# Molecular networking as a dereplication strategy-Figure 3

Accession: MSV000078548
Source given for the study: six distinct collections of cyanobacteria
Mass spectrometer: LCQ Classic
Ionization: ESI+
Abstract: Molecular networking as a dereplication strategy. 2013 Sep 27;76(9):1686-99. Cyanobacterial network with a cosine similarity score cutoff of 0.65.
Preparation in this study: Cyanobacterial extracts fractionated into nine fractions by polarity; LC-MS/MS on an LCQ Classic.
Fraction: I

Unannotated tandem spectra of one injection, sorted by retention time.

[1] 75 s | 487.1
164.2	50
303.8	118
345.7	153
373.8	999

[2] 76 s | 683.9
208.4	67
294.7	135
355.0	211
358.3	490
367.5	127
370.9	79
381.3	433
428.7	999
443.9	116
468.8	57
497.2	142
581.9	55
675.3	58

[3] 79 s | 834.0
292.0	107
294.6	76
296.8	54
299.7	406
322.2	92
354.8	109
355.8	999
356.8	79
505.2	152
545.3	69
697.3	539
698.0	147
731.3	258
737.3	209
774.7	36
777.1	90
834.3	251

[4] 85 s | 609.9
221.0	30
238.4	30
266.8	40
268.8	55
284.6	68
307.6	251
309.2	32
324.0	36
325.0	67
354.8	999
372.5	34
414.8	46
488.7	67
533.0	167
548.2	48
555.7	53
594.0	116

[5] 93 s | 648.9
317.8	207
356.0	604
453.2	431
463.8	161
466.5	377
469.1	706
500.0	990
505.2	189
512.7	448
516.5	162
529.9	143
533.8	447
560.9	208
578.0	684
589.0	130
590.7	257
592.0	250
600.3	529
602.8	218
610.7	176
612.6	328
617.7	279
620.2	999
630.5	252
631.1	360
632.4	333
642.7	618
643.5	153
649.0	512

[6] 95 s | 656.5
394.1	365
452.9	311
460.9	183
467.3	615
475.9	127
482.0	355
492.2	112
496.2	350
498.1	158
512.3	120
540.7	193
543.1	447
552.8	55
566.5	53
570.8	90
582.0	319
584.4	555
588.1	54
589.4	286
591.7	73
596.9	433
614.9	142
616.0	692
617.5	113
619.1	517
621.6	161
627.7	74
633.3	224
634.2	374
637.2	294
638.0	127
639.8	224
647.3	103
650.1	238
650.8	759
656.5	999

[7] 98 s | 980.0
346.1	109
458.3	292
605.9	321
841.3	395
865.1	155
892.4	43
898.7	122
926.7	274
932.7	61
957.3	381
980.4	999

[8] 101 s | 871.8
264.0	95
520.0	115
687.4	427
716.2	714
720.1	152
726.5	104
733.6	177
736.8	127
750.7	112
753.8	234
755.6	520
759.3	219
762.0	323
779.4	80
783.2	104
786.5	203
792.6	170
794.5	341
806.6	120
807.3	499
809.8	207
813.7	163
820.9	113
822.4	154
824.6	215
825.5	498
832.5	280
833.3	87
834.9	124
835.6	169
842.3	493
845.7	440
848.1	298
853.6	135
855.0	224
872.0	999

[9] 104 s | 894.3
463.7	89
531.3	338
564.8	162
591.8	361
704.3	260
724.9	130
725.7	147
726.5	565
745.5	102
775.3	98
782.2	114
784.2	198
811.9	377
816.9	999
820.4	212
825.5	291
835.7	683
837.1	187
840.1	567
842.1	132
843.9	656
847.6	807
848.5	127
850.0	132
855.6	91
857.0	93
857.9	223
861.2	379
863.6	426
864.5	194
866.2	160
869.9	489
873.4	243
875.7	195
879.3	483
894.4	85

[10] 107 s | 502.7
277.0	87
298.8	93
323.0	58
326.8	246
389.0	144
390.0	97
394.8	77
396.4	58
410.6	105
415.0	999
416.0	130
421.7	53
424.6	147
430.9	200
434.8	101
440.7	156
444.6	347
446.7	130
455.9	271
456.7	510
465.6	111
466.5	129
467.6	185
470.9	211
472.4	193
473.5	178
478.4	93
479.3	192
483.7	320
488.1	146
489.6	100
493.5	70
495.9	155
497.0	353
497.6	204
499.6	116

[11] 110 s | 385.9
239.0	103
252.9	59
261.4	90
266.1	195
269.7	277
271.0	999
271.9	360
299.3	143
305.0	59
308.2	107
316.2	136
322.9	156
328.3	141
334.3	112
335.5	112
338.8	59
339.9	147
341.0	430
342.2	57
344.7	135
348.7	584
350.3	580
352.0	255
352.8	106
354.6	651
356.2	68
357.2	169
358.1	167
358.7	253
360.3	199
362.6	584
365.2	77
366.8	451
368.0	333
370.1	143
381.0	201

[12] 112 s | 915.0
389.4	676
506.8	581
510.2	236
663.3	197
674.3	309
677.8	684
723.0	281
734.3	199
767.3	523
772.0	300
772.7	137
775.2	493
779.0	659
789.2	236
796.1	289
798.7	624
806.1	477
814.1	467
822.8	425
830.2	371
831.0	429
832.6	273
836.9	646
838.9	999
840.6	664
855.0	798
869.0	859
876.6	241
878.0	440
879.3	292
882.0	203
895.4	108
896.1	71

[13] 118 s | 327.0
212.0	25
223.0	28
238.1	23
238.9	160
253.0	33
256.0	166
267.3	39
268.0	999
269.0	48
277.0	26
283.1	20
294.9	22
311.9	147
327.1	215

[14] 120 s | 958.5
410.4	248
622.2	154
634.9	246
687.7	389
704.9	99
781.9	480
798.5	417
802.9	74
807.7	236
876.5	254
912.9	999
913.6	412
914.4	129
916.9	119
921.8	218
926.2	240

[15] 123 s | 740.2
220.6	84
264.7	35
305.5	74
307.0	21
308.6	64
352.9	30
396.8	64
438.8	20
440.8	33
493.2	22
528.9	55
588.0	34
615.9	22
618.5	21
626.9	35
635.1	35
652.8	86
679.0	43
694.0	112
694.9	35
697.0	23
702.4	41
711.7	25
721.7	55
722.4	63
723.1	999
731.0	20
740.0	42

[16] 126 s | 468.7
153.6	33
198.7	58
220.9	64
276.9	41
304.8	135
306.7	101
312.7	61
320.8	47
322.9	62
324.9	40
337.9	40
355.0	242
355.9	558
361.6	36
368.7	42
381.9	60
386.9	154
389.3	157
390.0	34
395.3	79
402.7	36
404.7	183
413.6	34
414.8	82
421.8	102
422.7	43
427.8	41
432.3	154
433.0	304
435.5	42
436.2	113
437.1	87
438.5	42
450.6	999
459.1	44
468.4	105

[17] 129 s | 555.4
220.8	184
252.7	67
265.3	124
273.6	119
280.7	223
283.1	104
290.9	60
300.8	70
324.1	52
330.2	70
371.1	127
376.0	86
392.8	58
395.7	93
396.7	172
401.9	232
407.0	104
412.1	193
424.1	177
441.9	62
449.6	101
461.6	110
487.5	201
490.4	246
491.1	148
508.7	152
509.8	68
517.6	106
519.3	542
522.3	73
523.2	64
536.0	150
537.1	313
538.0	67
545.8	101
555.1	999

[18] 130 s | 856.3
246.6	51
264.8	63
360.6	51
440.9	67
485.0	57
492.1	51
529.1	134
590.2	60
611.0	48
653.9	42
678.6	47
680.6	59
696.8	73
701.1	65
705.2	60
706.3	38
710.2	53
713.1	54
724.0	40
725.3	75
732.1	36
744.2	76
764.9	52
767.1	180
768.1	999
790.8	55
802.7	81
811.1	385
824.4	76
828.2	51
832.7	85
837.1	226
838.0	56
846.8	131
848.8	123
856.3	87

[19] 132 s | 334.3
219.0	43
220.0	999
221.0	482
222.0	20
334.0	175

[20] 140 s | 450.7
181.9	72
189.6	109
193.8	101
220.7	133
253.2	73
276.8	118
291.9	91
293.1	77
294.8	59
297.3	85
302.8	148
304.9	679
305.8	108
306.9	387
318.0	81
319.9	153
328.9	105
332.9	91
336.0	114
337.1	266
337.9	319
344.0	77
348.6	76
366.1	187
371.5	92
386.9	425
404.0	416
405.0	194
414.9	270
415.8	118
418.1	265
427.8	79
432.1	946
433.0	999
433.8	100
451.1	321

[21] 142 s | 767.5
218.7	89
242.3	90
277.3	105
301.0	368
404.3	233
485.3	337
494.6	110
513.9	290
523.0	253
571.5	131
573.0	107
588.1	138
591.2	284
593.1	129
598.1	116
603.8	227
607.0	275
609.6	171
612.3	97
613.1	438
623.1	935
653.7	999
662.9	189
678.9	201
679.7	287
693.1	167
710.8	156
722.7	168
730.8	179
731.8	128
734.9	444
735.9	355
748.9	348
750.0	195
750.9	94
767.2	659

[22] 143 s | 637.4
342.7	88
391.0	43
393.7	181
406.1	168
466.1	136
494.0	58
513.9	96
519.0	76
523.0	227
524.0	146
533.2	176
558.9	93
568.9	216
591.6	190
592.6	151
619.1	999
619.7	157
637.2	619

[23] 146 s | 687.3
250.6	367
320.6	221
373.2	139
381.9	224
391.5	143
430.1	262
430.8	253
439.4	331
447.1	169
454.0	186
456.9	113
459.0	130
467.9	184
471.1	558
481.1	121
484.2	154
492.8	104
498.9	347
505.1	126
532.2	597
555.9	401
573.1	169
574.0	999
575.3	648
584.9	122
586.7	107
599.3	358
603.6	250
614.8	192
628.1	282
643.4	118
654.9	246
660.1	175
669.1	326
682.8	369
687.2	771

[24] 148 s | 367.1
253.0	662
254.0	999
255.1	235
349.0	30
367.0	69

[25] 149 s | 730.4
247.0	177
261.8	160
320.8	193
349.8	294
406.1	208
421.1	360
427.6	175
450.0	200
467.6	370
476.7	183
517.5	225
524.4	248
526.8	276
541.6	520
547.2	431
576.1	187
581.4	196
585.3	440
595.5	212
599.4	340
616.9	589
629.2	311
639.3	433
642.3	175
645.8	259
649.8	377
657.8	295
673.0	261
694.0	260
698.1	601
699.3	359
705.5	377
707.5	353
712.1	999
712.8	175
730.2	535

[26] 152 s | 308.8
116.6	43
150.0	270
174.6	98
192.7	21
194.7	33
195.9	175
262.8	999
291.0	53

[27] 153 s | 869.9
384.9	185
495.4	214
496.2	219
546.1	191
623.8	236
629.8	424
643.1	198
654.0	400
656.0	225
662.9	168
666.6	187
672.0	330
687.9	195
689.7	241
712.8	179
713.6	159
715.1	865
728.8	153
733.6	372
756.1	301
757.1	679
762.4	221
773.1	181
806.8	298
824.2	377
832.7	154
835.2	477
836.5	788
837.3	999
837.9	400
840.6	203
846.8	154
851.2	532
852.0	195
854.6	278
869.9	237

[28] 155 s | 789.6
295.4	147
375.3	262
391.2	250
397.7	195
416.1	283
422.8	192
503.7	182
519.7	183
580.9	217
604.1	383
634.0	210
634.8	223
644.9	310
648.0	200
653.3	172
662.7	450
663.8	346
666.8	301
675.2	893
676.3	474
677.1	455
679.7	513
694.3	265
723.8	644
729.2	550
743.0	369
745.9	273
750.4	160
752.0	443
753.6	306
756.9	180
770.1	403
770.9	493
771.9	475
789.2	999
789.9	415

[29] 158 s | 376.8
128.1	158
153.4	93
160.8	225
171.7	143
217.1	98
218.1	72
219.2	94
222.7	115
231.1	99
240.9	72
256.7	75
261.9	327
262.8	999
263.9	747
269.1	86
273.1	143
276.8	90
282.9	72
303.0	133
306.8	87
312.7	211
316.3	171
317.0	84
319.9	96
330.9	351
333.2	67
333.9	78
339.2	101
341.7	77
344.0	444
344.8	440
347.4	126
349.0	343
358.7	847
371.7	209
377.2	215

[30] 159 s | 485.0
241.9	298
246.9	180
307.0	118
307.6	134
310.8	170
324.8	107
326.0	204
330.2	185
338.9	120
343.5	175
347.8	142
348.8	113
353.2	291
354.0	106
363.7	102
365.8	277
367.0	152
370.9	371
371.9	999
373.0	162
385.1	259
386.9	222
398.0	165
402.0	106
420.9	377
427.1	107
434.9	118
437.9	211
452.8	162
454.5	411
456.1	312
461.8	132
466.1	840
467.0	452
478.7	272
485.3	927

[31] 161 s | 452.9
277.0	84
277.9	84
278.7	68
287.9	59
289.0	123
292.0	44
292.9	89
293.7	112
302.9	42
303.8	158
304.9	167
305.9	284
306.9	265
307.9	327
308.9	186
339.0	67
339.8	230
347.9	63
368.9	43
370.5	40
382.6	63
387.9	365
388.9	125
395.3	56
404.8	73
405.8	353
407.0	234
408.0	67
415.7	107
416.9	107
420.8	81
424.0	63
433.3	134
433.9	999
434.9	686
453.2	167

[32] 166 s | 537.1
298.6	85
309.8	65
375.3	109
381.8	178
383.0	85
392.0	151
399.3	79
405.0	116
406.1	139
416.9	100
418.9	54
422.0	170
422.8	339
423.9	999
424.8	234
440.2	99
445.9	142
458.9	115
473.7	85
477.0	89
480.4	91
488.3	54
491.1	83
492.0	155
501.5	131
502.8	99
503.6	64
505.2	62
506.9	99
513.4	55
517.9	230
519.0	337
520.3	88
530.2	86
532.0	82
537.5	183

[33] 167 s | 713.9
294.1	36
383.2	27
387.8	28
441.0	68
445.2	43
465.9	27
473.0	42
487.7	34
509.2	81
516.9	41
526.0	51
536.4	52
541.8	28
545.9	33
547.4	48
550.8	45
553.9	35
554.8	42
564.6	36
567.0	35
568.0	27
582.0	74
599.9	999
601.0	187
617.7	31
649.0	39
650.1	37
659.8	30
668.1	69
677.1	77
678.2	155
681.0	70
687.8	53
693.4	85
694.8	71
696.4	53

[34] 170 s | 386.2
229.1	34
270.9	40
271.9	8
289.0	392
290.0	79
299.1	221
300.0	40
342.3	16
368.1	55
369.2	15
386.1	999

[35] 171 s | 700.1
237.3	141
347.9	253
387.7	257
391.9	234
408.0	156
428.8	283
431.7	172
438.5	127
441.8	120
505.4	146
514.9	253
539.2	139
543.9	999
545.0	300
546.2	221
554.3	189
556.2	106
563.8	267
568.7	399
580.1	109
585.8	107
587.0	837
600.7	204
622.0	109
637.9	391
643.1	151
649.2	189
657.3	140
660.8	380
667.2	106
668.0	759
671.3	159
673.1	165
680.7	284
681.7	396
700.3	349

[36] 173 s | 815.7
315.1	84
409.7	103
534.6	119
561.0	71
566.1	164
570.8	105
590.1	135
605.2	79
619.0	107
622.3	70
637.9	80
648.8	156
651.9	145
653.1	107
658.1	111
670.2	149
684.3	108
685.2	119
695.1	68
701.4	122
702.0	999
703.0	235
703.8	69
713.2	180
715.4	70
724.9	79
726.1	106
739.5	95
751.1	104
752.2	141
758.9	64
768.9	172
783.1	520
784.0	166
797.0	218
797.9	251

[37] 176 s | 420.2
229.0	29
270.9	30
289.0	340
290.0	60
299.0	229
300.0	58
383.0	10
400.9	15
402.1	77
403.2	15
420.1	999

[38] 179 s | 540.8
171.8	41
181.8	56
199.8	258
223.9	41
308.8	21
330.9	22
352.9	753
370.8	999
464.1	27
464.8	52
482.8	312
494.2	23
522.0	25
522.9	407

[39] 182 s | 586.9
181.8	176
187.8	33
189.8	44
198.7	25
199.7	467
209.8	251
227.8	999
285.9	27
313.8	21
339.7	63
343.3	23
359.1	21
359.8	98
379.8	584
397.8	679
414.5	24
441.1	30
442.1	48
465.3	29
471.9	65
473.9	100
528.7	114
536.9	35
539.1	25
568.8	33
569.5	35
571.9	22
587.3	55

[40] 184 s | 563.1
241.9	52
304.0	49
355.2	65
358.2	103
364.9	46
392.0	77
397.9	70
415.9	62
417.1	82
430.7	107
433.9	999
435.0	88
444.1	78
448.8	98
450.0	240
451.0	55
457.6	71
485.9	135
487.1	127
492.9	279
495.0	88
500.3	93
504.7	255
506.0	182
512.9	75
517.0	63
518.1	97
519.1	496
520.1	123
530.1	57
543.7	143
544.5	151
545.6	145
546.8	65
554.5	93
563.0	284
